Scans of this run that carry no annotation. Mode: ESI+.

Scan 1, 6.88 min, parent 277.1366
277.1359 100
156.0381 45
99.9844 21
132.0251 17
117.9998 15
252.9635 15
255.9512 15
235.9448 15
211.9872 14
93.0737 14
245.1458 14
189.0098 13
257.9706 13
79.0550 12
231.9349 12
216.9657 11
130.9966 11
136.9322 11
214.9145 11
227.0614 11
229.9989 11
206.9759 10

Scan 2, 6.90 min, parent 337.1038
337.1076 100
313.1061 23
171.0868 7
257.8925 7
277.2116 7
296.9138 6
321.9119 5
335.2591 5
282.1544 5
300.3243 5
308.9172 5
312.9321 5
303.0659 5
335.2151 5
147.1195 5
263.1937 5
321.6906 5
249.8792 4
308.9481 4
315.0316 4
319.2199 4
335.1686 4

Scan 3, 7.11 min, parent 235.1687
235.1660 100
179.1060 13
230.9273 11
102.9730 7
170.9646 7
198.9699 7
188.9493 6
161.1325 6
211.9320 5
164.9841 5
223.0976 5
214.0046 4
156.1067 4
211.9842 4
231.9331 4
147.1240 4

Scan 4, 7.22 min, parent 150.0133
150.0151 100
132.0024 37
131.9283 15
127.9652 10
138.9934 9
128.0235 8
133.0075 8
105.0214 7
104.0115 6
117.9954 6
80.9431 6

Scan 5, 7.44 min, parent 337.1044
337.1034 100
294.9190 18
324.8529 9
297.8953 9
212.9200 7
312.9308 7
296.2500 7
272.0744 6
216.0024 6
207.1335 6
329.8903 6
89.0588 6
306.9018 6
321.2693 6
219.0877 5
289.9676 5
237.8535 5
304.8943 4
309.9123 4
248.9622 4
259.0811 4
291.7165 4

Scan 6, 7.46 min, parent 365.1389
365.1360 100
315.9005 18
300.8890 17
228.9615 13
306.0495 13
319.8696 13
320.8951 12
266.9541 11
334.8608 11
339.9040 10
358.9167 10
328.2814 10
336.8792 10
95.0829 10
263.0272 10
274.9610 10
340.3874 10
145.1033 9
123.0014 8
313.9387 8
351.0623 7
255.1033 7

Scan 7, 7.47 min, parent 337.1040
337.1035 100
308.9081 16
313.2111 12
318.9005 10
305.9125 10
312.9481 9
139.1117 8
278.8738 8
309.9062 7
75.0954 7
282.0056 7
335.0595 7
270.9143 7
335.2702 7
82.9476 6
294.0005 6
294.9261 6
296.9127 6
109.0999 6
277.1857 5
291.8945 5
290.9005 5

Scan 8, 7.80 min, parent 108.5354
98.5114 100
87.0033 15
96.0098 8
106.5285 8
96.5186 6
95.0005 4

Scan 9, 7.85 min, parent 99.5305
97.0245 100
97.5253 94
88.0018 63
97.4534 31

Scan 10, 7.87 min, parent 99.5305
78.0001 100
79.0197 89
97.0311 68

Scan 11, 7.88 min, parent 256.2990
256.3009 100
205.0552 64
217.0046 48
198.9143 47
172.9375 44
200.9437 44
252.9510 44
192.0369 42
201.0402 42
223.0431 41
213.9222 39
231.0719 39
144.0829 38
187.0809 36
215.0358 36
217.0471 32
227.0678 32
139.0735 30
176.9445 27
229.0180 26
137.1287 24
234.9361 24

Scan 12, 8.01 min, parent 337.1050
337.1055 100
308.9156 20
314.9712 17
161.9845 15
81.0711 15
192.8427 15
326.9002 14
285.9265 14
290.9233 14
300.8930 13
105.0349 13
261.9334 13
279.3515 12
303.8874 12
299.9083 11
273.9881 10
284.0899 10
123.1155 10
306.9002 10
313.1695 10
313.8858 9
314.8995 9

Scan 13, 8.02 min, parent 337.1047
337.1005 100
294.9143 13
330.9105 10
312.9138 9
126.0069 7
315.0958 7
300.9022 6
205.8854 6
217.1103 6
272.9163 6
314.9906 6
276.8932 5
307.8864 5
258.9073 5
263.1070 5
330.8840 5
335.2154 5
139.0360 4
266.9002 4
296.9124 4
146.9579 4
262.1894 4

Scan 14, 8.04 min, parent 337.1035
337.1029 100
105.0750 10
288.8939 10
132.0652 9
304.2429 8
306.2059 8
152.0189 7
107.0829 7
241.9404 7
216.9996 6
230.9125 6
162.0615 6
296.1758 6
298.9099 5
312.8662 5
259.0923 5
322.9174 5
335.1897 5
330.9363 5
294.0227 4
194.9043 4
333.9364 4

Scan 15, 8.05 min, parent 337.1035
337.1061 100
308.9136 24
294.8976 23
291.8914 16
296.9267 14
314.9258 12
192.8878 10
297.9077 10
249.0757 10
258.9993 7
310.9149 7
328.8430 7
153.1281 6

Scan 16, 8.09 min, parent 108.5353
98.5107 100
96.0075 13
95.5011 9
100.5093 9
77.9981 8
99.5096 8
106.5384 8
97.1527 7
86.9985 4

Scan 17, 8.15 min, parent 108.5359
87.0010 100
104.0347 59
96.0085 57
106.0271 57
98.0139 54

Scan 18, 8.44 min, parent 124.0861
124.0849 100
120.9772 5
115.9633 4
84.9582 2

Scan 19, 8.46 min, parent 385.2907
385.2931 100
341.8501 20
379.0705 19
302.8952 17
259.0365 15
364.3355 14
192.9531 12
369.8972 12
374.2035 12
309.8886 11
321.9066 11
380.0359 11
369.2324 10
296.8499 10
181.0378 9
319.0905 9
332.9032 9
356.2275 9
264.9694 8
383.3192 8
228.0045 7
314.8805 7

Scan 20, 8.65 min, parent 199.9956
199.9960 100
176.9778 89
177.9789 57
178.1242 57
170.1720 54
139.0186 41
169.0944 38
125.0060 37
128.9471 37
180.1235 34
198.0656 33
155.9713 30
158.9655 30
84.9601 28
115.9769 28
189.1263 28
134.1004 22
152.9942 22
194.9777 22
173.1303 20

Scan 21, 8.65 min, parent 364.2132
364.2138 100
336.2225 42
354.2352 20
332.1903 16
299.8994 15
325.7742 13
350.4256 13
289.0784 12
327.9666 12
308.8041 12
236.9773 12
312.1573 12
339.3871 12
307.1276 11
327.1818 11
336.1856 11
337.2101 11
90.9770 10
207.0980 10
202.0728 10
244.1224 10
351.9064 10

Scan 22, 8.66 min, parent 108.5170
87.0034 100
97.0156 45
98.0106 36
96.0090 29
105.0107 29

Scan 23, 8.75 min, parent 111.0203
97.0098 100
87.0055 99
88.0047 87
96.0065 70
98.0125 50
78.9982 40
100.0099 34
107.0140 32
88.0216 30
101.0122 29
92.9445 28
106.0121 28
87.9725 27
105.0125 22
88.9518 13

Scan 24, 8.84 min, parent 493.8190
493.8177 100
323.2427 6
436.2952 6
423.7875 4
317.1977 4
329.8799 4
454.3051 4
320.7188 4
428.2784 4
366.7432 4
429.8807 4
309.6660 3
338.2150 3
416.1910 3
453.8602 3
464.3040 3
472.8817 3
229.0478 3
291.2039 3
302.6874 3
356.2455 3
400.3610 3

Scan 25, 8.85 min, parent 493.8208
493.8211 100
360.8822 6
480.3152 5
338.2338 5
428.2729 4
374.3527 4
303.6841 4
392.7763 3
459.2600 3
423.2744 3
267.1717 3
314.8832 3
320.8771 3
360.2931 3
398.8643 3
483.5446 3
324.1927 3
349.2233 3
434.8529 3
469.9452 3
312.1959 3
338.6840 3

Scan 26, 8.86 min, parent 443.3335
443.3332 100
400.2003 19
419.8426 14
338.1906 11
364.8808 11
400.8352 11
337.2902 10
285.0768 10
379.0050 10
410.9231 10
389.8632 9
291.8946 9
302.8651 9
354.8654 9
268.9511 8
299.3598 8
360.8523 8
412.0331 8
438.0724 8
328.8040 8
365.0780 8
374.8555 8

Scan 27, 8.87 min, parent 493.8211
493.8186 100
236.1831 6
424.3579 6
338.2270 5
472.0411 5
331.7205 5
366.7368 5
484.7329 5
270.0819 5
424.2885 5
449.9308 5
303.1981 5
186.1225 4
196.1316 4
327.7124 4
388.8477 4
442.2842 4
450.2751 4
453.8214 4
484.8195 4
253.1396 4
200.9796 4

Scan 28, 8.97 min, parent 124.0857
124.0857 100
119.9582 4

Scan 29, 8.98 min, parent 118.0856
118.0858 100
97.9525 4

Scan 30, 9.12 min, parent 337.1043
337.1069 100
270.1660 19
279.2480 19
316.2290 17
330.2236 14
308.9032 13
322.1622 13
312.8651 13
257.2866 12
276.9808 12
318.8967 12
226.1471 11
251.0179 11
291.9010 11
302.2254 11
217.0747 11
314.1907 11
147.1134 10
278.2376 10
331.2214 8
288.0172 6
314.3034 5

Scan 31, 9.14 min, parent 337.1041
337.1019 100
311.8784 15
327.8686 12
199.0239 11
278.9044 10
332.1652 9
288.9155 8
317.8829 8
308.9093 8
310.9071 8
256.8483 7
311.2169 7
99.9840 6
319.8690 6
332.9303 6
310.8938 5

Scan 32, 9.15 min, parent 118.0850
118.0849 100
96.9943 9
97.0258 8
78.9854 8
94.9432 7
95.0332 5

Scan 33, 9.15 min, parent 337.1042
337.1031 100
259.0492 15
290.8978 15
307.9141 13
308.9131 13
295.9986 13
296.0452 12
331.2200 11
317.2272 10
251.0392 10
305.8822 10
218.8669 9
309.9095 9
214.8693 9
288.9486 9
260.9149 8
309.1858 8
320.8801 8
81.0661 8
176.9446 8
269.1013 8
278.2453 8

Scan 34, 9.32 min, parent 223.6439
212.1339 100
203.1292 40
131.0011 37
167.0186 32
194.1305 23
149.0110 22
158.9696 14
180.0195 11
135.0862 10
83.0859 10
206.9711 10
199.9975 9
221.1482 9
95.0834 9
218.0031 8
81.0664 8
176.9832 8
165.1540 7
184.9831 7
200.9414 7
142.0192 7
207.0502 7

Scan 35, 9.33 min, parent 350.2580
350.2555 100
331.2197 27
223.0498 22
239.2364 19
149.0110 15
313.2796 10
313.2032 9
112.0285 9
109.0974 7
85.0985 6
325.1963 6
318.2373 6
300.9248 5
83.0851 5
130.9956 5
167.0225 5
290.8899 4
304.8851 4
313.2487 4
317.6780 4
295.1850 4
301.8485 4

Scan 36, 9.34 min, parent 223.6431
212.1351 100
149.0113 79
167.0235 43
203.1290 22
178.8123 14
95.0855 14
137.0181 13
181.9559 13
158.0158 12
207.0509 12
209.8022 11
155.9738 11
211.1365 10
199.9942 10
206.0149 10
209.1516 9
98.9748 9
117.9787 9
131.0054 9
153.1005 9
184.0693 8
109.0958 8

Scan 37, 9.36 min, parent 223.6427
199.1402 100
190.1314 94
212.1329 81
203.1286 44
179.1260 44
200.9746 35
149.0139 33
178.8156 27
135.1042 27
220.0917 27
194.7912 23
143.9972 23
192.1329 23
195.0623 23
95.0852 22
188.0631 22
202.0481 21
85.0647 20
172.0693 20
187.8009 20
202.0140 20
131.0013 19

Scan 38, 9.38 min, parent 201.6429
188.1319 100
179.1275 76
199.1446 27
190.1372 22
158.9568 15
159.0325 14
162.9746 13
170.1218 12
191.8942 11
179.2100 9
184.1830 9
176.8755 9
157.0622 8
179.0844 8
138.1269 8
181.1298 8
191.1290 8
196.0625 8
199.9945 8
170.0485 8
187.8349 7
192.1295 7

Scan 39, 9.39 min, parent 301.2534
301.2511 100
282.2775 23
188.1363 10
266.9530 6
136.1241 5
179.1295 5
161.1167 5
162.1160 5
199.1374 4
169.8636 4
191.1400 4
274.9102 4
195.9602 4
139.1084 4
167.1341 3
186.8267 3
248.9431 3
257.1075 3
267.1277 3
83.0830 3
149.1344 3
252.0688 3

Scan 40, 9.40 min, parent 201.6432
188.1348 100
179.1286 89
190.1372 44
181.1301 23
184.0647 14
190.0660 13
169.8466 12
170.1173 12
178.0279 11
173.1161 10
178.8112 10
155.0414 9
153.1073 9
160.9472 9
169.0537 9
177.9743 9
199.1418 8
169.7992 8
166.0494 7
120.0603 6
179.9527 5
190.0442 5

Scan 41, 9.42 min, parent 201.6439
179.1279 100
190.1347 92
188.1325 46
141.0217 28
169.7953 20
199.1375 18
187.7987 17
178.8516 15
181.0910 13
176.9781 13
197.1360 13
145.0823 12
164.0646 12
177.9787 12
186.9181 8
180.0657 7

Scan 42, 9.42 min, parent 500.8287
500.8263 100
317.2095 5
317.7032 4
325.2059 3
322.2003 3
374.2475 3
365.2374 3
434.7700 3
401.7747 3
359.8544 2
430.7863 2
486.8432 2
307.8578 2
257.1584 2
220.9371 2
332.7113 2
430.2971 2
260.1628 2
364.7438 2
367.7433 2
275.1571 2
299.1190 2

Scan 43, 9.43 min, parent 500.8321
500.8281 100
487.3248 5
232.1286 5
299.9072 5
467.1989 5
482.3838 4
296.6743 4
157.1299 4
275.1676 4
498.2810 4
475.9270 4
482.3315 3
330.1938 3
452.8741 3
286.3538 3
382.3073 3
255.1470 3
372.3723 3
433.8497 3
387.2505 3
127.0365 3
220.9340 3

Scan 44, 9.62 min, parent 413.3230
413.3225 100
302.8703 15
303.0474 13
333.8575 13
372.6788 12
384.3835 12
380.6659 11
383.7742 11
372.8814 10
310.8338 9
316.8593 9
411.3489 9
303.1002 9
350.4255 9
378.9102 9
386.8871 8
337.2101 8
381.3423 8
319.8844 7
321.3778 7
352.9147 7
389.9022 7

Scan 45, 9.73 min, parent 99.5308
88.0210 100
88.0013 97
88.9991 97
97.0078 71

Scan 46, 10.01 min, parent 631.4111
241.2151 100
245.1372 37
613.3963 28
431.2242 19
187.0974 15
242.2166 13
427.2984 11
111.0415 9
227.1302 8
373.1818 8
246.1435 7
614.3923 7
433.2345 6
241.1615 5
428.3097 5
555.3534 5
129.0580 5
169.0887 5
524.7506 4
187.0503 4
429.2955 4
546.1282 4

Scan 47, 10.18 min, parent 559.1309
559.1310 100
372.1030 6
373.0777 5
374.9030 4
557.3236 4
227.0377 3
252.9445 3
164.1492 3
223.0636 3
416.8442 3
285.0071 3
299.0676 3
497.5260 3
312.3235 2
466.8421 2
509.0227 2
115.0725 2
298.0750 2
472.9912 2
551.2972 2
371.0834 2
414.8377 2

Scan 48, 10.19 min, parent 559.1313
559.1312 100
372.1083 2
225.0513 2
357.0698 2
374.1071 1
223.0706 1
449.8189 1
288.0085 1
504.4281 1
506.8247 1
184.8868 1
224.0638 1
364.8631 1
434.9016 1
93.0575 1
301.0633 1
373.3642 1
476.7486 1
511.9752 1
212.8442 1
409.8299 1
472.7569 1

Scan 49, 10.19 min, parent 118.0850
118.0848 100
104.9585 5

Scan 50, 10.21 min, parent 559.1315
559.1310 100
373.0952 5
224.0648 3
458.7597 2
507.8682 1
541.7584 1
299.0737 1
223.0673 1
478.9305 1
488.8039 1
101.0575 1
146.8173 1
273.7041 1
197.0069 1
225.0613 1
227.0317 1
515.7720 1
341.9342 1
286.9975 1
450.2703 1
372.1095 1
426.8352 1

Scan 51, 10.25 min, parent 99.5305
97.0110 100
96.9830 32
98.0058 21
83.0821 17
88.0203 9

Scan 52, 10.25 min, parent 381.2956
381.3011 100
338.3417 20
357.1909 15
245.1644 14
360.1978 14
253.0795 14
112.0923 13
198.1842 13
334.8306 12
336.1245 11
339.1717 10
189.0067 9
136.9186 8
165.1702 8
360.8845 8
186.0222 8
257.0747 8
176.9874 7
99.0781 7
164.0394 7
185.0147 7
373.8466 7

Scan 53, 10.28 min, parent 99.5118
88.0064 100
79.0161 76
96.9923 67
97.0317 58

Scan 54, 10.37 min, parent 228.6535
213.0473 100
186.9573 98
208.1430 95
142.9894 93
208.1168 81
151.0559 77
219.7652 77
186.9990 70
175.0438 67
155.0639 63
201.0943 60
183.0784 58
185.0692 58
217.1485 58
210.0928 56
187.0383 51
182.8983 49
204.9689 47
214.0628 44
167.0183 40
177.1647 37
184.8673 37

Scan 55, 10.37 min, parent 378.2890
378.2886 100
359.2457 24
341.2349 16
341.3036 8
267.2723 7
167.0209 6
359.3147 5
223.0439 4
149.0071 4
245.1581 4
121.0347 4
131.0020 4
268.2724 3
342.3055 3
360.2554 3
341.4013 2
229.0837 2
222.9833 2
245.2906 2
84.0154 1
367.1202 1
366.7761 1

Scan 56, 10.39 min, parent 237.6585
226.1499 100
217.1447 75
149.0102 30
208.1463 24
130.9992 19
167.0239 15
95.0851 14
213.9270 11
217.1026 10
101.0687 9
119.0027 9
124.8688 9
137.1315 8
111.1187 8
166.9806 6
195.9363 6
185.9198 5
224.0929 5
81.0638 4
226.1201 4
226.0579 4
226.9930 3

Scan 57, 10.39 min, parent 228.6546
226.1412 100
201.0910 93
226.9427 74
137.1362 70
149.0106 65
208.0341 61
130.0696 59
131.0016 57
175.0338 57
204.9623 57
181.9763 48
186.0654 46
200.9719 43
185.0309 41
144.0602 39
212.0650 39
171.0810 37
198.0715 37
189.0542 24

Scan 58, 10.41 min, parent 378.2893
378.2876 100
359.2451 25
112.0276 10
341.2407 9
341.3062 8
359.3148 7
131.0008 7
223.0470 6
267.2604 6
360.2498 5
149.0113 4
245.1582 4
342.3026 4
360.3175 3
342.2443 3
109.0980 2
86.1003 2
323.2234 2
343.3050 2
100.9818 2
254.1640 2
308.9405 2

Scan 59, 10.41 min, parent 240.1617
217.1474 100
226.1486 91
130.9997 60
149.0130 58
167.0246 45
81.0693 15
208.1389 10
125.1316 10
116.9861 10
226.2252 9
197.2253 8
211.1805 8
224.8056 8
95.0848 8
222.8886 7
83.0797 6
85.1040 6
223.1641 6
130.9734 5
182.0923 5
123.1153 5
93.0198 5

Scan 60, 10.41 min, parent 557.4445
378.2898 100
378.7892 42
557.4422 37
245.1589 20
341.2377 17
359.2475 16
379.2900 15
415.2688 8
112.0262 7
341.3037 6
223.0492 6
323.2285 5
398.8043 5
416.2805 4
433.2812 4
399.3041 4
515.1949 4
130.9986 4
254.1498 3
224.0526 3
397.2642 3
380.2805 2

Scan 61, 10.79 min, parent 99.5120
99.5115 100
88.0137 17
95.5130 15
88.5228 13
90.5048 12
88.5037 9
97.0075 8

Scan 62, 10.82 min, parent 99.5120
97.0096 100
88.0073 61
98.0070 47
89.9491 20

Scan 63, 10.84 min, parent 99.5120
97.0107 100
99.5100 64
88.0088 42
98.0050 21

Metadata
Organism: Citrus sinensis
Instrument: maXis 4G
Preparation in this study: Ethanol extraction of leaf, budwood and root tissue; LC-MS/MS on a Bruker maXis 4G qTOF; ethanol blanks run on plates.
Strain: Hamlin scion
Extract: ethanol
Material: Budwood
Study: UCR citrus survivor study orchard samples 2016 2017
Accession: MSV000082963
